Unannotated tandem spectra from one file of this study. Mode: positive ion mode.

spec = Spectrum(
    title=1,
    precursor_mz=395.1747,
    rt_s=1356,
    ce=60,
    peakList=[(56.9650, 999), (84.9597, 20), (98.9755, 38), (100.9912, 284), (119.0017, 805), (124.9910, 25), (134.0966, 202), (135.0998, 38), (137.0123, 230), (142.0177, 63), (143.0017, 75), (145.0174, 98), (160.0281, 40), (161.0122, 77), (163.0279, 378), (181.0385, 31), (189.0435, 31), (207.0542, 28)]
)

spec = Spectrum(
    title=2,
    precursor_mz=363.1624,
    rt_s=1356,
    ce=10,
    peakList=[(362.1932, 17), (362.2368, 50), (362.2754, 17), (362.6921, 11), (363.1619, 999), (363.2147, 139), (363.2509, 104), (363.2884, 31)]
)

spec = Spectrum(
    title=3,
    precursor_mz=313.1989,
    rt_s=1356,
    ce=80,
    peakList=[(51.9399, 138), (56.9649, 724), (84.9599, 999), (91.0542, 158), (102.9703, 245), (120.9806, 99), (130.9329, 343), (146.9051, 138), (148.9435, 160), (154.9327, 95), (158.9275, 141), (164.9159, 351), (172.9434, 156), (176.9381, 157), (178.2266, 18), (182.9262, 140), (190.9095, 73), (190.9538, 101)]
)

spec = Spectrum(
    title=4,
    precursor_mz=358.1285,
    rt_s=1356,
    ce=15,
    peakList=[(86.0963, 113), (278.1727, 999), (358.1288, 656)]
)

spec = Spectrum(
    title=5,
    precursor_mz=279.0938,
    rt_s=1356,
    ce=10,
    peakList=[(80.9481, 294), (82.9448, 9), (90.9766, 6), (149.0235, 228), (178.2270, 13), (185.0747, 12), (191.0819, 7), (205.0859, 34), (210.9058, 47), (211.0254, 6), (220.9343, 29), (229.0358, 5), (233.0696, 49), (237.8642, 11), (255.8745, 16), (261.1843, 7), (261.2213, 9), (279.0933, 999)]
)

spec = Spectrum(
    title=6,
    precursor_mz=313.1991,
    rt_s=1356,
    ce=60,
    peakList=[(56.9648, 161), (84.9599, 999), (91.0542, 126), (102.9704, 280), (120.9808, 84), (130.9328, 82), (146.9050, 87), (158.9278, 272), (164.9156, 207), (172.9432, 117), (174.8999, 138), (176.9386, 243), (182.9265, 89), (190.9538, 72), (192.9109, 248), (200.9382, 107), (218.9047, 92), (218.9484, 91)]
)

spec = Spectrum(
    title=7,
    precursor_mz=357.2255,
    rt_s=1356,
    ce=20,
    peakList=[(80.9478, 6), (90.9767, 13), (220.9348, 31), (288.9223, 10), (310.8998, 7), (315.8415, 7), (333.8523, 21), (357.2251, 999)]
)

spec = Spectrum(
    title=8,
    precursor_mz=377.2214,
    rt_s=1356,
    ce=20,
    peakList=[(135.1171, 16), (151.0968, 24), (275.0967, 16), (336.1390, 42), (377.2206, 999)]
)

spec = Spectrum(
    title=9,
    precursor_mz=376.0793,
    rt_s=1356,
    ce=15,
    peakList=[(296.1233, 999), (376.0797, 69)]
)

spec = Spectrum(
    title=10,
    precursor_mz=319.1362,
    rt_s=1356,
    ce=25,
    peakList=[(114.0657, 6), (236.0225, 37), (254.0333, 15), (255.8738, 20), (261.1309, 94), (319.1361, 999)]
)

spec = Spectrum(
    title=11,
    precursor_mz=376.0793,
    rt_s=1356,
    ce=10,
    peakList=[(296.1233, 999), (376.0795, 108)]
)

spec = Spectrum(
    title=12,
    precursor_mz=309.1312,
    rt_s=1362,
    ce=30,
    peakList=[(80.9478, 199), (81.0699, 67), (90.9768, 295), (122.0574, 65), (123.0240, 102), (136.0475, 61), (186.8323, 66), (189.0436, 97), (207.0536, 105), (211.0257, 97), (229.0353, 103), (246.9799, 89), (252.9106, 90), (257.8763, 68), (272.9965, 80), (280.9766, 97), (291.0063, 95), (309.1311, 999)]
)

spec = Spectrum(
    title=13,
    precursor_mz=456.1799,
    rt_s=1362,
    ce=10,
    peakList=[(52.9430, 9), (95.0134, 13), (105.0084, 10), (107.0799, 9), (178.2259, 16), (180.9091, 8), (208.0018, 42), (251.1017, 17), (253.0278, 12), (265.0163, 8), (273.3160, 10), (308.9111, 9), (324.3830, 9), (371.0306, 10), (380.1199, 10), (393.0908, 9), (394.9107, 10), (456.1791, 999)]
)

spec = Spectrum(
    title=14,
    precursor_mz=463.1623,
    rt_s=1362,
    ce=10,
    peakList=[(122.0579, 44), (173.0785, 13), (178.2278, 18), (251.1021, 21), (257.0308, 82), (262.0652, 24), (398.9985, 18), (417.1563, 999), (422.1903, 270), (440.2013, 25), (463.1623, 164)]
)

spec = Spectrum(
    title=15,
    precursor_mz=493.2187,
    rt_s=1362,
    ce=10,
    peakList=[(64.0302, 22), (77.9434, 14), (102.0729, 17), (181.7923, 13), (197.8788, 15), (244.2448, 22), (262.7447, 22), (316.0897, 24), (389.3788, 24), (474.9221, 15), (493.2178, 999)]
)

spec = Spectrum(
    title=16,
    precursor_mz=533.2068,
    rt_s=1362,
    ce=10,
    peakList=[(51.0003, 9), (66.9706, 17), (71.9062, 13), (90.0387, 17), (210.0790, 16), (247.7419, 9), (255.2102, 17), (279.0023, 24), (367.7103, 17), (487.2021, 29), (505.2105, 70), (533.2071, 999)]
)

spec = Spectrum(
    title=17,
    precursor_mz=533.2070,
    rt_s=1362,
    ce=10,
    peakList=[(51.0676, 33), (113.9648, 43), (137.1387, 39), (144.0778, 46), (160.1001, 40), (178.2265, 184), (181.8608, 31), (235.0804, 44), (245.9325, 50), (284.2134, 41), (294.2430, 45), (333.8814, 31), (338.0974, 46), (341.7499, 42), (453.9929, 41), (473.1847, 51), (528.6594, 37), (533.2067, 999)]
)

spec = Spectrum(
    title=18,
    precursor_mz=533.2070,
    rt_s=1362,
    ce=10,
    peakList=[(75.0073, 47), (82.9774, 44), (126.0721, 51), (162.1674, 37), (316.7268, 52), (460.2013, 54), (487.2011, 57), (533.2075, 999)]
)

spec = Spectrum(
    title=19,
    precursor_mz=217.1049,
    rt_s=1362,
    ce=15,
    peakList=[(217.1048, 999)]
)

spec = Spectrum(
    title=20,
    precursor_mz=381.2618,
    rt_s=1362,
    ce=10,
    peakList=[(173.0784, 7), (381.2615, 999)]
)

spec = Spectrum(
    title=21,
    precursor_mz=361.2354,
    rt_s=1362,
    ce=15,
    peakList=[(61.0350, 10), (80.9476, 9), (82.9450, 10), (88.8680, 8), (90.9765, 10), (171.9173, 9), (214.9178, 9), (218.7594, 7), (220.9348, 31), (232.9286, 25), (238.2695, 9), (257.1552, 8), (268.8763, 9), (291.1509, 9), (315.2986, 8), (319.8507, 11), (340.1366, 9), (361.2355, 999)]
)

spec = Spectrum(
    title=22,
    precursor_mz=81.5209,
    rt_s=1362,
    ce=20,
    peakList=[(54.0341, 21), (56.9650, 999), (74.9757, 15), (79.0182, 51), (79.0545, 14)]
)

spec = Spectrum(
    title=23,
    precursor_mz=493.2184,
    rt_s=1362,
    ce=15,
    peakList=[(54.0211, 15), (56.0312, 16), (87.9630, 10), (114.9453, 16), (178.2269, 48), (221.0152, 21), (279.8150, 18), (299.8305, 20), (398.6512, 18), (405.4470, 18), (474.6828, 19), (493.2177, 999)]
)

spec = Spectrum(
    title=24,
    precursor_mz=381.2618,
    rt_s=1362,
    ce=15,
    peakList=[(80.9479, 12), (173.0786, 7), (381.2616, 999)]
)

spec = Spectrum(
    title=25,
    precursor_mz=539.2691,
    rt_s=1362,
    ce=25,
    peakList=[(50.9912, 7), (61.9663, 11), (91.0446, 8), (155.1238, 12), (178.2279, 43), (213.0411, 13), (222.8743, 14), (261.1993, 13), (283.0949, 87), (303.0918, 16), (314.8044, 15), (321.1010, 60), (341.0914, 23), (442.9376, 15), (539.2686, 999)]
)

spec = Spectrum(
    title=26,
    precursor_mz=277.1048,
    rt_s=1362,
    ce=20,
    peakList=[(56.9603, 39), (80.9479, 75), (84.9505, 31), (88.9774, 35), (91.9664, 29), (123.0808, 57), (125.1231, 37), (190.1630, 41), (212.9776, 205), (218.1477, 36), (230.8813, 101), (231.1748, 79), (233.0696, 104), (236.0282, 42), (248.9391, 90), (253.8808, 65), (268.7274, 28), (277.1048, 999)]
)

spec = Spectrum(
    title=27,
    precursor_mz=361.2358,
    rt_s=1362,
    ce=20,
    peakList=[(80.9479, 21), (82.9449, 15), (123.1172, 11), (193.8496, 11), (194.8479, 11), (214.9174, 15), (220.9339, 12), (232.9282, 18), (274.8680, 11), (277.1426, 15), (299.0673, 11), (301.1814, 12), (314.9114, 11), (315.9331, 11), (343.1905, 27), (349.7768, 11), (356.7997, 11), (361.2354, 999)]
)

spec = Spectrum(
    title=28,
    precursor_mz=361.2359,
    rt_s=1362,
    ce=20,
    peakList=[(80.9478, 23), (178.2253, 13), (184.0280, 24), (200.0000, 14), (202.0386, 25), (230.9938, 12), (262.0665, 8), (276.1049, 16), (277.0252, 9), (296.0938, 10), (319.9115, 9), (319.9300, 19), (320.0948, 14), (321.0898, 12), (337.9379, 15), (338.1040, 8), (339.1004, 13), (361.2351, 999)]
)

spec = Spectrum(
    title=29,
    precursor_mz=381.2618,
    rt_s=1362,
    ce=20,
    peakList=[(80.9480, 119), (82.9451, 39), (90.9767, 34), (122.0577, 75), (136.0476, 24), (173.0785, 167), (184.0278, 26), (200.0005, 25), (202.0391, 45), (226.9982, 23), (251.1021, 819), (252.1056, 68), (313.0727, 46), (322.9233, 31), (331.0826, 35), (335.0133, 60), (340.8705, 23), (381.2618, 999)]
)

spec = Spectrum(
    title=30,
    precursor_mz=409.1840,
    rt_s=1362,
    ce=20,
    peakList=[(70.0660, 10), (80.9479, 59), (85.8658, 9), (200.0701, 17), (220.9352, 26), (248.9010, 29), (266.9090, 17), (278.8930, 29), (340.2899, 19), (340.8638, 70), (347.9799, 17), (350.8932, 22), (362.8119, 17), (386.7986, 28), (398.1560, 19), (409.1833, 999)]
)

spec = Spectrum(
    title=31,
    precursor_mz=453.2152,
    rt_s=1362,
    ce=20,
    peakList=[(152.8223, 14), (155.0401, 23), (209.9801, 13), (260.9485, 22), (277.7052, 26), (282.2281, 22), (282.9048, 37), (359.7632, 23), (430.1411, 34), (437.0913, 27), (453.2100, 999)]
)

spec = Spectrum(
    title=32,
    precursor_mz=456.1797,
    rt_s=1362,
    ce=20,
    peakList=[(80.9478, 31), (173.0796, 17), (174.0137, 79), (208.0014, 999), (226.2887, 19), (237.1355, 16), (251.1019, 103), (252.1048, 25), (320.8803, 19), (359.2328, 20), (367.1893, 20), (371.0307, 33), (402.6542, 18), (412.1881, 24), (419.1628, 13), (432.9948, 34), (440.2078, 18), (456.1788, 970)]
)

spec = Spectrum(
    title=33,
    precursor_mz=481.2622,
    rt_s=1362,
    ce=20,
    peakList=[(80.9477, 43), (90.9767, 69), (96.1178, 38), (178.2260, 79), (190.0177, 40), (214.9174, 44), (220.9349, 60), (224.8011, 32), (282.9048, 105), (301.8756, 57), (311.0799, 62), (349.1369, 36), (350.8924, 127), (387.2238, 37), (431.1469, 38), (434.8667, 51), (441.0387, 41), (481.2623, 999)]
)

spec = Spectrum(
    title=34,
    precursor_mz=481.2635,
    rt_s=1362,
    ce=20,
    peakList=[(75.9836, 15), (81.9741, 16), (118.8448, 19), (178.0937, 14), (198.1468, 27), (265.9384, 27), (300.9187, 16), (403.1295, 25), (481.2631, 999)]
)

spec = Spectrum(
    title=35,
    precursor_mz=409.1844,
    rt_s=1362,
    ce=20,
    peakList=[(409.1841, 999), (409.3473, 16)]
)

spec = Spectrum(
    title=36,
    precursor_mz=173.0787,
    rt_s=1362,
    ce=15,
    peakList=[(131.9301, 13), (149.9407, 27), (150.0144, 12), (173.0787, 999)]
)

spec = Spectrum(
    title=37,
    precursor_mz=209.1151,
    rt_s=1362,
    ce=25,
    peakList=[(84.9596, 579), (85.9629, 88), (102.9698, 65), (117.9588, 234), (125.9854, 130), (126.9711, 125), (126.9887, 43), (135.0430, 116), (135.9691, 86), (139.0378, 229), (140.9502, 34), (143.9957, 82), (144.9814, 50), (144.9989, 27), (153.0534, 377), (158.9846, 21), (168.0584, 56), (209.1156, 999)]
)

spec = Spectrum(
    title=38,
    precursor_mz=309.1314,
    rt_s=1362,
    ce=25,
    peakList=[(78.0492, 42), (84.9598, 126), (90.9767, 70), (102.9706, 60), (140.9619, 54), (188.9191, 48), (206.9291, 90), (227.1186, 38), (243.8685, 49), (244.8656, 160), (245.8656, 39), (257.8768, 162), (261.8799, 46), (262.8758, 276), (263.8741, 70), (268.9228, 47), (286.9340, 176), (309.1314, 999)]
)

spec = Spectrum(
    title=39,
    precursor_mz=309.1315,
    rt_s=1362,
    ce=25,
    peakList=[(62.9820, 50), (80.9479, 83), (81.0701, 80), (82.9264, 36), (123.0243, 496), (133.1200, 53), (141.9588, 75), (158.0823, 54), (159.8967, 53), (182.1381, 54), (188.9391, 55), (194.0249, 56), (244.8642, 73), (245.0695, 64), (257.8777, 97), (262.8755, 58), (286.1109, 56), (309.1294, 999)]
)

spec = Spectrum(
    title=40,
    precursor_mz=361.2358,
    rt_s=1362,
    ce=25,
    peakList=[(80.9480, 12), (82.9449, 17), (82.9795, 8), (102.0681, 12), (178.2267, 39), (198.8326, 13), (206.7581, 13), (214.9183, 16), (220.9342, 20), (232.9286, 18), (269.0453, 13), (277.1439, 13), (277.7184, 12), (301.8592, 13), (305.1040, 12), (343.1917, 23), (353.7447, 13), (361.2357, 999)]
)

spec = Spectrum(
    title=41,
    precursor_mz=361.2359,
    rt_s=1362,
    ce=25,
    peakList=[(70.9205, 14), (71.9209, 10), (80.9478, 23), (82.9449, 26), (90.9768, 21), (108.0049, 12), (171.9185, 12), (193.1605, 13), (214.9180, 20), (219.0429, 12), (220.9351, 18), (232.9285, 33), (248.8557, 13), (282.7034, 12), (306.9590, 12), (314.9100, 12), (359.2764, 12), (361.2357, 999)]
)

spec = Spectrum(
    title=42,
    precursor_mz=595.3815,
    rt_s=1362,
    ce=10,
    peakList=[(595.3814, 999)]
)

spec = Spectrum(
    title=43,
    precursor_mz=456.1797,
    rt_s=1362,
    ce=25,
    peakList=[(52.9923, 11), (80.9477, 30), (138.8704, 12), (161.9960, 15), (174.0141, 72), (182.1335, 11), (189.9912, 23), (208.0015, 999), (228.9979, 13), (251.1017, 99), (252.1064, 12), (267.8763, 11), (313.0742, 11), (325.2532, 10), (327.1360, 14), (364.3315, 12), (379.3815, 10), (456.1791, 286)]
)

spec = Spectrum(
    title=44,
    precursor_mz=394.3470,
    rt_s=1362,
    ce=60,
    peakList=[(56.9649, 897), (84.9598, 154), (100.9912, 187), (102.9702, 45), (119.0017, 643), (134.0966, 999), (137.0124, 212), (142.0173, 82), (143.0013, 57), (145.0169, 71), (161.0122, 57), (163.0278, 317), (178.2255, 66), (185.9242, 48), (195.9088, 67), (235.1010, 58), (322.2526, 75), (394.3462, 107)]
)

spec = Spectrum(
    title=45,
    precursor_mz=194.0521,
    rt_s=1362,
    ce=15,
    peakList=[(70.9420, 144), (88.9522, 60), (105.0330, 86), (111.9677, 999), (113.9631, 50), (119.0484, 38), (125.9633, 218), (129.9780, 341), (136.0385, 37), (143.9737, 55), (145.0159, 36), (152.0694, 88), (152.9936, 119), (153.0396, 82), (153.0648, 548), (155.9733, 198), (178.9892, 134), (180.9933, 69)]
)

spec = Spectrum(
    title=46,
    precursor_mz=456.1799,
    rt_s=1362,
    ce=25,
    peakList=[(76.0150, 11), (80.9479, 14), (160.0350, 11), (161.9960, 11), (174.0139, 90), (189.9916, 13), (199.8501, 12), (208.0015, 999), (217.1835, 11), (232.0679, 10), (251.1020, 78), (252.1053, 41), (371.0319, 25), (412.1908, 10), (431.7672, 10), (436.6554, 13), (451.9591, 11), (456.1790, 742)]
)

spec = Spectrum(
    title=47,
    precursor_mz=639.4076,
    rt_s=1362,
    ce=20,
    peakList=[(639.4073, 999)]
)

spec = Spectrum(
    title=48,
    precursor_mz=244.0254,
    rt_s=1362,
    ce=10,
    peakList=[(62.0602, 143), (107.9668, 18), (122.0578, 21), (159.0090, 98), (163.0025, 11), (177.0196, 45), (184.0282, 75), (198.0201, 11), (202.0388, 95), (202.9988, 999), (208.0137, 116), (220.9047, 32), (221.0093, 802), (225.0550, 11), (226.1803, 45), (227.2007, 49), (235.0250, 14), (244.0254, 165)]
)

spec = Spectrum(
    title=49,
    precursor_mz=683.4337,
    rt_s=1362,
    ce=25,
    peakList=[(683.4333, 999)]
)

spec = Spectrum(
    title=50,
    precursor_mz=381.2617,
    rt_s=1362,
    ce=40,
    peakList=[(72.0459, 22), (80.9480, 203), (90.9765, 50), (122.0575, 40), (127.0366, 199), (129.0524, 212), (171.0628, 312), (173.0785, 219), (174.0823, 36), (182.9072, 34), (184.0284, 40), (196.9875, 41), (228.9972, 41), (251.1018, 409), (319.2252, 51), (320.2946, 92), (321.2393, 68), (381.2609, 999)]
)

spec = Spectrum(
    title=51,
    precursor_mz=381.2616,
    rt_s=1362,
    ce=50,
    peakList=[(56.9648, 73), (62.0238, 48), (80.9478, 202), (82.9450, 51), (84.9596, 172), (98.0033, 46), (102.9702, 56), (141.9205, 48), (146.8955, 50), (158.1279, 48), (171.0629, 999), (173.0786, 404), (211.1597, 42), (222.0643, 48), (251.1024, 60), (286.8900, 51), (302.9322, 42), (381.2603, 138)]
)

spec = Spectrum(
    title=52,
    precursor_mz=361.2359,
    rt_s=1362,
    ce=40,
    peakList=[(80.9478, 105), (82.9449, 52), (84.9596, 110), (90.9767, 63), (163.0277, 38), (172.0054, 78), (178.2244, 44), (183.9007, 32), (184.0281, 163), (189.0441, 34), (202.0391, 139), (207.0539, 57), (229.0356, 33), (230.9933, 36), (245.9506, 31), (343.2245, 55), (346.2765, 31), (361.2352, 999)]
)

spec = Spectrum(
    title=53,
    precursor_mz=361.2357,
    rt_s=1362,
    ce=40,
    peakList=[(54.9939, 40), (58.9115, 43), (80.9479, 136), (82.9451, 63), (84.9598, 94), (90.9768, 72), (118.0316, 43), (141.8826, 24), (176.9383, 62), (178.2275, 72), (186.9242, 44), (214.9179, 46), (235.8214, 30), (238.9797, 41), (240.8811, 41), (296.8752, 40), (343.2248, 48), (361.2354, 999)]
)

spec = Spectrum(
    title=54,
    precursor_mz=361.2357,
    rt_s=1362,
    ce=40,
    peakList=[(76.0310, 35), (80.9479, 100), (84.9599, 65), (90.9768, 47), (158.9283, 42), (163.0281, 43), (176.9387, 52), (178.2254, 59), (232.9280, 36), (232.9995, 38), (247.0265, 36), (262.9632, 35), (297.1761, 37), (314.9306, 34), (320.9001, 38), (338.9120, 39), (343.2247, 76), (361.2354, 999)]
)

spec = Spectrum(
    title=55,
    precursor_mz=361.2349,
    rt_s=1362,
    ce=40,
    peakList=[(75.0357, 20), (80.9479, 57), (82.9452, 49), (84.9598, 52), (95.0853, 45), (194.1899, 30), (204.9334, 35), (220.9974, 30), (279.7206, 31), (301.2128, 36), (320.9016, 34), (330.6903, 27), (343.2254, 37), (361.2356, 999)]
)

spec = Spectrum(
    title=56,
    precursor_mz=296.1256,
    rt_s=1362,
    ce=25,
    peakList=[(81.0694, 7), (84.9593, 6), (95.0851, 8), (109.1007, 6), (186.9225, 14), (204.9331, 16), (211.0364, 19), (214.9174, 90), (231.9816, 16), (232.9280, 106), (249.9920, 7), (250.9386, 30), (254.9976, 14), (255.9441, 18), (256.2632, 21), (273.9547, 5), (277.2160, 5), (296.1257, 999)]
)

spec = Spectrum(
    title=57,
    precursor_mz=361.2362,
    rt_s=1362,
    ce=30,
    peakList=[(66.0578, 15), (76.9645, 15), (80.9480, 15), (84.9599, 14), (90.9768, 19), (91.8627, 13), (95.9232, 13), (178.2253, 37), (214.9179, 21), (218.9636, 13), (232.9286, 26), (258.8523, 13), (279.9529, 14), (286.6916, 13), (310.9538, 13), (320.8998, 23), (333.2536, 14), (361.2356, 999)]
)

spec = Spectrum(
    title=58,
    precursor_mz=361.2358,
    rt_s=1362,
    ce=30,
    peakList=[(80.9480, 21), (90.9767, 25), (109.8590, 14), (113.9320, 11), (134.0525, 12), (175.9179, 13), (176.9396, 7), (210.8604, 13), (232.8125, 13), (232.9276, 19), (298.0209, 11), (312.3741, 11), (320.9011, 12), (335.7990, 16), (337.9309, 12), (343.2263, 13), (361.2357, 999)]
)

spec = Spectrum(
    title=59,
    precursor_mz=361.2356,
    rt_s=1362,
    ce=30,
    peakList=[(80.9479, 35), (90.9767, 37), (105.0700, 17), (163.9806, 14), (170.9572, 11), (184.1655, 15), (188.0350, 18), (204.9338, 21), (206.9287, 17), (209.8190, 18), (214.9176, 17), (232.9055, 19), (232.9285, 56), (292.8798, 18), (320.9012, 25), (339.1468, 16), (351.3196, 17), (361.2355, 999)]
)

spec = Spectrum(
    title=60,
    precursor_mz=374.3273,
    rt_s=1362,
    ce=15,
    peakList=[(255.2323, 194), (374.3270, 999)]
)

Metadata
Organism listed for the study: Homo sapiens
Data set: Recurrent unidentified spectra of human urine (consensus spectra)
